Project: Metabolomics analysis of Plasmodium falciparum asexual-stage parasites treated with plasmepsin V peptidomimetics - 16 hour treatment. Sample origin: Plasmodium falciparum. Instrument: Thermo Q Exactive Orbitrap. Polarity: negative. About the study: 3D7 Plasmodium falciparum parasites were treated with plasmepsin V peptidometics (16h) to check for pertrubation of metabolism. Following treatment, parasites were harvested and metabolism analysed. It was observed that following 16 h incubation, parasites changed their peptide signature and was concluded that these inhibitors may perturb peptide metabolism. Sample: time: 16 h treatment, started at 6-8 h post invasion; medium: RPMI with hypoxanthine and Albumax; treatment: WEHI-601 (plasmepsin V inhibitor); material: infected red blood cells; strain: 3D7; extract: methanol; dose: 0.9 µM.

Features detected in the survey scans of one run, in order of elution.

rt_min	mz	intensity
7.52	239.129	5.8e4
7.52	252.136	5.3e4
7.54	116.935	3.1e5
7.54	136.999	2.9e5
7.54	381.204	2.1e5
7.54	239.140	1.6e5
7.54	207.139	1.3e5
7.54	141.092	1.1e5
7.54	171.012	7.8e4
7.55	203.093	3.3e5
7.55	294.180	2.9e5
7.55	582.341	2.5e5
7.55	234.064	1.9e5
7.55	476.278	1.6e5
7.57	227.092	3.4e5
7.57	173.118	3.2e5
7.57	227.129	3.2e5
7.57	131.071	3.0e5
7.57	254.103	3.0e5
7.57	480.309	2.8e5
7.57	601.257	2.6e5
7.57	1132.771	2.5e5
7.57	214.145	2.4e5
7.57	260.130	2.3e5
7.57	187.134	2.3e5
7.57	217.108	2.2e5
7.57	544.266	1.1e5
7.57	436.283	1.0e5
7.58	641.275	3.4e5
7.58	371.060	3.2e5
7.58	173.082	3.2e5
7.58	287.161	3.2e5
7.58	206.033	3.2e5
7.58	823.480	3.1e5
7.58	391.209	3.1e5
7.58	199.098	3.0e5
7.58	169.087	2.7e5
7.58	159.066	1.8e5
7.58	207.150	1.8e5
7.58	806.454	1.7e5
7.58	929.453	1.6e5
7.58	256.237	1.6e5
7.58	112.833	1.4e5
7.58	201.114	1.4e5
7.58	145.087	1.3e5
7.58	128.333	1.2e5
7.58	127.076	1.2e5
7.60	415.024	3.4e5
7.60	199.062	3.3e5
7.60	213.114	2.9e5
7.60	187.051	2.8e5
7.60	713.475	2.7e5
7.60	1226.744	2.6e5
7.60	186.114	2.5e5
7.60	411.775	2.5e5
7.60	663.258	2.3e5
7.60	120.046	1.6e5
7.60	137.024	1.4e5
7.60	215.093	1.4e5
7.60	139.040	1.2e5
7.60	117.056	1.1e5
7.61	170.082	2.9e5
7.61	147.066	2.4e5
7.61	182.046	2.3e5
7.61	177.023	2.1e5
7.61	378.242	2.0e5
7.61	170.046	1.9e5
7.61	187.109	1.9e5
7.61	516.203	1.7e5
7.61	201.077	1.5e5
7.61	198.041	1.5e5
7.61	244.021	1.4e5
7.61	266.028	8.2e4
7.63	297.066	3.4e5
7.63	569.267	2.2e5
7.63	482.254	2.0e5
7.64	455.949	1.1e5
7.64	428.409	6.5e4
7.66	408.412	1.1e5
7.66	349.985	8.4e4
7.67	875.685	1.5e5
7.67	375.426	8.7e4
7.67	389.135	7.4e4
7.67	481.749	7.1e4
7.67	188.906	7.0e4
7.69	188.968	1.2e5
7.69	122.983	9.0e4
7.69	228.969	8.0e4
7.69	130.087	6.0e4
7.69	207.139	6.0e4
7.69	158.991	5.8e4
7.69	521.921	5.4e4
7.71	873.672	1.9e5
7.71	122.958	9.1e4
7.75	91.639	6.7e4
7.75	739.762	5.7e4
7.75	750.548	5.6e4
7.77	296.908	1.6e5
7.77	167.961	1.4e5
7.77	295.406	1.2e5
7.77	864.730	8.6e4
7.77	424.155	7.2e4
7.77	281.249	7.2e4
7.77	160.025	7.0e4
7.77	792.244	6.3e4
7.77	100.993	6.0e4
7.77	821.576	6.0e4
7.79	250.940	2.7e5
7.79	212.075	7.8e4
7.79	100.997	6.7e4
7.80	211.574	1.5e5
7.80	874.677	1.3e5
7.80	747.790	7.7e4
7.80	580.814	5.5e4
7.82	145.979	1.3e5
7.82	146.980	1.0e5
7.82	1003.672	9.1e4
7.82	847.658	7.4e4
7.82	100.979	6.9e4
7.82	228.901	6.3e4
7.83	207.954	2.0e5
7.83	228.908	9.8e4
7.83	826.732	8.9e4
7.83	789.785	6.6e4
7.83	230.041	6.0e4
7.85	431.868	1.7e5
7.85	188.922	1.4e5
7.85	122.958	1.0e5
7.85	966.014	7.6e4
7.85	504.860	5.9e4
7.85	272.019	5.7e4
7.86	150.056	1.6e5
7.86	633.298	7.2e4
7.86	190.049	5.6e4
7.86	379.890	5.5e4
7.88	194.049	3.3e5
7.88	402.872	1.6e5
7.88	652.788	1.1e5
7.88	686.780	9.8e4
7.88	864.742	9.6e4
7.88	469.140	7.8e4
7.88	100.973	6.9e4
7.90	348.388	2.3e5
7.90	666.282	1.1e5
7.90	122.952	1.0e5
7.90	931.695	9.3e4
7.90	800.771	8.4e4
7.90	325.904	5.7e4
7.90	298.190	5.2e4
7.91	590.815	2.0e5
7.91	308.126	1.7e5
7.91	188.973	9.2e4
7.91	122.954	5.9e4
7.91	100.997	5.8e4
7.93	295.907	3.2e5
7.93	217.119	1.3e5
7.93	866.719	9.3e4
7.93	214.018	8.5e4
7.93	267.146	7.7e4
7.93	91.639	6.5e4
7.93	228.976	6.5e4
7.93	238.109	5.2e4
7.94	654.789	2.2e5
7.94	453.850	1.9e5
7.94	368.885	1.2e5
7.94	188.954	1.2e5
7.94	944.023	7.4e4
7.94	1001.331	5.6e4
7.96	199.170	1.0e5
7.96	442.864	9.9e4
7.96	780.761	9.3e4
7.96	314.919	9.0e4
7.96	198.041	7.4e4
7.96	747.793	6.9e4
7.96	560.318	6.2e4
7.98	462.869	2.4e5
7.98	188.925	1.4e5
7.98	613.299	1.2e5
7.98	821.576	7.8e4
7.98	1116.640	7.6e4
7.98	666.783	6.9e4
7.98	727.782	6.0e4
7.99	389.877	2.4e5
7.99	102.990	1.1e5
7.99	188.963	1.0e5
7.99	303.909	9.0e4
7.99	716.525	7.9e4
7.99	705.800	7.1e4
7.99	462.192	7.1e4
7.99	122.977	6.7e4
7.99	845.228	6.3e4
8.01	246.943	3.1e5
8.01	190.944	2.7e5
8.01	844.727	2.4e5
8.01	188.906	7.4e4
8.01	192.053	5.6e4
8.01	228.969	5.3e4
8.02	228.956	3.2e5
8.02	754.085	1.6e5
8.02	838.061	1.3e5
